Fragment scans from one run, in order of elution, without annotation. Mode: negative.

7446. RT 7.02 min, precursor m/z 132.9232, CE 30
(100.9334 : 222)
(115.9204 : 1000)
(116.9203 : 29)
(132.9230 : 433)

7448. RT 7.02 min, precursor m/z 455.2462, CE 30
(100.9334 : 1000)

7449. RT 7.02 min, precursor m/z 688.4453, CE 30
(116.9283 : 1000)
(134.8944 : 66)
(168.0421 : 42)

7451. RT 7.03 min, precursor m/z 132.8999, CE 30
(100.9334 : 225)
(115.9204 : 1000)
(116.9204 : 28)
(132.9002 : 219)

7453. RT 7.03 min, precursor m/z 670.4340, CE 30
(100.9335 : 41)
(116.9283 : 1000)
(378.1707 : 30)
(634.4104 : 41)

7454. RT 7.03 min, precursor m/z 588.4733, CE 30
(71.9188 : 7)
(116.9286 : 8)
(118.1487 : 9)
(149.0653 : 9)
(175.0397 : 11)
(219.1062 : 7)
(235.0454 : 7)
(336.2222 : 22)
(350.2378 : 10)
(501.8196 : 7)
(509.3793 : 7)
(542.4766 : 17)
(552.4964 : 45)
(588.4654 : 1000)

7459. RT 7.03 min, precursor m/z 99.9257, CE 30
(83.9310 : 23)
(99.9256 : 1000)

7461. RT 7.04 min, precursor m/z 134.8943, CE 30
(134.8677 : 24)
(134.8943 : 1000)
(134.9218 : 9)

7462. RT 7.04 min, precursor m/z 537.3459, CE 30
(100.9335 : 67)
(127.9243 : 33)
(144.9232 : 38)
(237.2226 : 31)
(280.2642 : 57)
(309.2797 : 23)
(402.2993 : 32)
(433.2620 : 1000)
(434.2644 : 54)

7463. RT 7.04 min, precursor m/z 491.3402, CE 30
(434.2639 : 195)
(435.2613 : 1000)
(436.2628 : 38)

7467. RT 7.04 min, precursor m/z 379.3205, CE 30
(99.9257 : 16)
(100.9334 : 15)
(116.0713 : 18)
(116.9284 : 42)
(225.2212 : 10)
(275.1492 : 39)
(333.2281 : 463)
(333.3112 : 123)
(334.2292 : 15)
(361.1462 : 12)
(379.3204 : 1000)

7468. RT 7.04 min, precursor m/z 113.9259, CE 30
(44.9981 : 11)
(46.0015 : 7)
(97.9310 : 27)
(113.9260 : 1000)

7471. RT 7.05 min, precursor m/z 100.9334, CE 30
(99.9258 : 12)
(100.9334 : 1000)

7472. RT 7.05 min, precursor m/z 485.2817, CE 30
(53.9212 : 42)
(62.0156 : 9)
(81.0385 : 8)
(100.9335 : 20)
(485.2819 : 1000)

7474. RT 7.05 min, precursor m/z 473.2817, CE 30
(135.1351 : 8)
(141.8340 : 9)
(253.9321 : 8)
(405.2628 : 14)
(473.2819 : 1000)

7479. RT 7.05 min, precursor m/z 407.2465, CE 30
(349.1682 : 1000)
(350.1705 : 28)
(391.2153 : 221)

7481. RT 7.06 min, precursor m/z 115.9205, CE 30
(99.9257 : 24)
(115.9204 : 1000)

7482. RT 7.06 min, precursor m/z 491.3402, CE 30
(434.2641 : 208)
(435.2614 : 1000)
(436.2632 : 32)

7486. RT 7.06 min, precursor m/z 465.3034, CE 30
(96.9599 : 80)
(465.3029 : 1000)

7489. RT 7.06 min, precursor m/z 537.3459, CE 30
(68.0298 : 96)
(80.9650 : 159)
(94.0421 : 82)
(116.9286 : 93)
(129.1286 : 104)
(158.0121 : 80)
(213.0945 : 210)
(217.0904 : 134)
(281.0508 : 229)
(351.2517 : 273)
(434.2637 : 198)
(435.2599 : 1000)

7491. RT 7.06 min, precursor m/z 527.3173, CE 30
(80.9650 : 39)
(100.9334 : 103)
(134.8942 : 52)
(144.9233 : 33)
(234.8196 : 20)
(433.2619 : 1000)
(434.2637 : 54)
(437.2689 : 22)
(437.6517 : 99)
(467.6526 : 23)
(527.3242 : 224)

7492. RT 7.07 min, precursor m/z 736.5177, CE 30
(200.8584 : 6)
(277.2148 : 5)
(279.2326 : 8)
(736.5170 : 1000)

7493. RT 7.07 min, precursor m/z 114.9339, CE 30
(97.9311 : 22)
(99.9256 : 168)
(114.9338 : 1000)

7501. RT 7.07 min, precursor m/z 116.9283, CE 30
(99.9257 : 17)
(116.9284 : 1000)

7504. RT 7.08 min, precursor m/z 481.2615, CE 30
(100.9334 : 1000)
(101.9336 : 30)
(253.2164 : 45)
(283.2624 : 20)
(284.2682 : 25)

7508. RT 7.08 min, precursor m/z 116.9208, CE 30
(99.9256 : 1000)

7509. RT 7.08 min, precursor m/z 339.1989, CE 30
(153.0735 : 12)
(163.1118 : 24)
(281.2526 : 10)
(339.1981 : 1000)

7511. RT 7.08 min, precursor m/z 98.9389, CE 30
(97.9312 : 11)
(98.9067 : 7)
(98.9389 : 1000)

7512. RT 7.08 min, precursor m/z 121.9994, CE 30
(41.9985 : 1000)
(121.9994 : 618)

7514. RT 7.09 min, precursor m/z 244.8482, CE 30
(99.9257 : 790)
(171.0884 : 39)
(180.9890 : 81)
(199.8490 : 38)
(200.8584 : 1000)
(201.8607 : 53)
(232.9240 : 34)

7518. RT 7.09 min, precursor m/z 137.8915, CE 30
(57.9654 : 8)
(71.8981 : 9)
(128.8454 : 8)
(137.8914 : 1000)

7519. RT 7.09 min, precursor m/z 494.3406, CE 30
(434.2632 : 28)
(435.2620 : 420)
(436.2627 : 1000)
(437.2622 : 29)
(494.3461 : 75)

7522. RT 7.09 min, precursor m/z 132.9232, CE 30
(100.9334 : 236)
(115.9204 : 1000)
(116.9205 : 32)
(132.9230 : 413)

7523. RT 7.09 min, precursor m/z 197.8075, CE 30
(48.9642 : 19)
(160.8417 : 247)
(162.8387 : 723)
(197.8076 : 1000)

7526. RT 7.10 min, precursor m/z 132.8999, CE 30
(100.9334 : 221)
(115.9204 : 1000)
(116.9204 : 27)
(132.9002 : 232)

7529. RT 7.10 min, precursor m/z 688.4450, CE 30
(116.9283 : 1000)
(117.9287 : 25)
(134.8946 : 38)
(168.0433 : 67)
(415.3547 : 25)
(497.4313 : 26)
(570.4592 : 21)

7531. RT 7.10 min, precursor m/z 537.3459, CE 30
(79.9572 : 56)
(80.9650 : 229)
(100.9332 : 122)
(116.9284 : 89)
(129.1284 : 80)
(152.9955 : 72)
(189.0954 : 30)
(213.0953 : 225)
(217.0900 : 213)
(255.2320 : 83)
(257.0671 : 37)
(280.2637 : 78)
(281.0518 : 286)
(296.2594 : 27)
(351.2532 : 299)
(352.2581 : 30)
(387.2026 : 89)
(415.1942 : 106)
(433.2591 : 53)
(434.2637 : 259)
(435.2614 : 1000)
(436.2637 : 38)

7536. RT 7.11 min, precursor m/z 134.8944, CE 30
(117.9180 : 6)
(134.8943 : 1000)

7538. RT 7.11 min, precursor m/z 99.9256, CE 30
(83.9310 : 29)
(99.9256 : 1000)

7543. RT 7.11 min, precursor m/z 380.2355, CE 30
(73.9796 : 35)
(116.0722 : 78)
(116.9280 : 100)
(117.9281 : 46)
(276.1534 : 79)
(329.2008 : 37)
(333.2283 : 94)
(333.3160 : 290)
(334.2305 : 1000)
(334.3161 : 248)
(335.2291 : 49)
(335.3313 : 352)
(350.8715 : 36)

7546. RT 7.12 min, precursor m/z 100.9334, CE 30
(99.9255 : 12)
(100.9333 : 1000)

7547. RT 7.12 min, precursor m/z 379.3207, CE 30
(99.9255 : 16)
(100.9335 : 15)
(116.9282 : 38)
(225.2211 : 10)
(275.1495 : 42)
(333.2283 : 438)
(333.3120 : 136)
(334.2314 : 21)
(379.3205 : 1000)

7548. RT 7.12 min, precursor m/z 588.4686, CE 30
(116.9290 : 18)
(125.9668 : 7)
(175.0397 : 14)
(322.3928 : 7)
(336.2250 : 15)
(368.9404 : 10)
(552.4970 : 18)
(588.4655 : 1000)

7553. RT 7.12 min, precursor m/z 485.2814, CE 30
(53.9212 : 41)
(77.0432 : 8)
(93.0861 : 8)
(100.9340 : 22)
(101.9336 : 12)
(102.9317 : 15)
(202.1065 : 8)
(383.3976 : 8)
(485.2816 : 1000)

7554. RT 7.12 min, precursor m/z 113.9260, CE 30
(44.9981 : 20)
(46.0014 : 8)
(97.9311 : 29)
(113.9260 : 1000)

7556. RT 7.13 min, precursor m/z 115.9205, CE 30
(99.9256 : 27)
(115.9204 : 1000)

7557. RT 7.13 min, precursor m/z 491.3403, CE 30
(434.2637 : 208)
(435.2615 : 1000)
(436.2638 : 28)

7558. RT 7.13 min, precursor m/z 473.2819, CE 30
(113.9096 : 9)
(266.0963 : 9)
(405.2633 : 23)
(429.3440 : 16)
(473.2816 : 1000)

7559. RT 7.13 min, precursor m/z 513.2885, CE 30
(75.0573 : 171)
(198.2074 : 161)
(315.2243 : 162)
(513.2877 : 1000)

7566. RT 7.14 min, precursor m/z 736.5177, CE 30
(279.2328 : 6)
(736.5157 : 1000)

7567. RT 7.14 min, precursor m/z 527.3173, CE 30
(80.9652 : 84)
(100.9333 : 312)
(134.8946 : 89)
(177.0154 : 72)
(433.2619 : 1000)
(437.6514 : 156)
(460.7538 : 68)
(506.3148 : 63)

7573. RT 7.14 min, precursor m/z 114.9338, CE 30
(44.9983 : 6)
(69.9414 : 6)
(71.0137 : 9)
(83.9319 : 6)
(97.9314 : 21)
(99.9257 : 144)
(114.9338 : 1000)

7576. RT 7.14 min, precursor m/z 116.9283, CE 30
(99.9257 : 16)
(116.9284 : 1000)

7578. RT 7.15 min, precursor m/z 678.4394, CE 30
(100.9333 : 21)
(116.9283 : 1000)

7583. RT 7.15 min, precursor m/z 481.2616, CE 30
(100.9334 : 1000)
(101.9334 : 24)
(253.2168 : 32)

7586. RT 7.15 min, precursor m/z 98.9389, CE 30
(97.9311 : 11)
(98.9076 : 9)
(98.9389 : 1000)

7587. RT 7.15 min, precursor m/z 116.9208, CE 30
(99.9257 : 1000)

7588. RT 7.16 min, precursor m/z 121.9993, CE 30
(41.9985 : 1000)
(76.9458 : 32)
(95.0856 : 41)
(121.9994 : 644)

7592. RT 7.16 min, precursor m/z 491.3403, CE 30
(434.2640 : 204)
(435.2614 : 1000)
(436.2636 : 33)

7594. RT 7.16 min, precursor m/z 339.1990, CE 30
(163.1121 : 18)
(217.8545 : 9)
(229.0650 : 10)
(339.1981 : 1000)

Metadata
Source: Mus musculus
Mass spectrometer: Thermo Orbitrap Exploris 120
Strain: C57BL/6J
Treatment: saline control (gavage)
Material: ileal contents
Extract: 80% methanol-water
Time: 8 weeks
Dose: 0 mg/kg
Study: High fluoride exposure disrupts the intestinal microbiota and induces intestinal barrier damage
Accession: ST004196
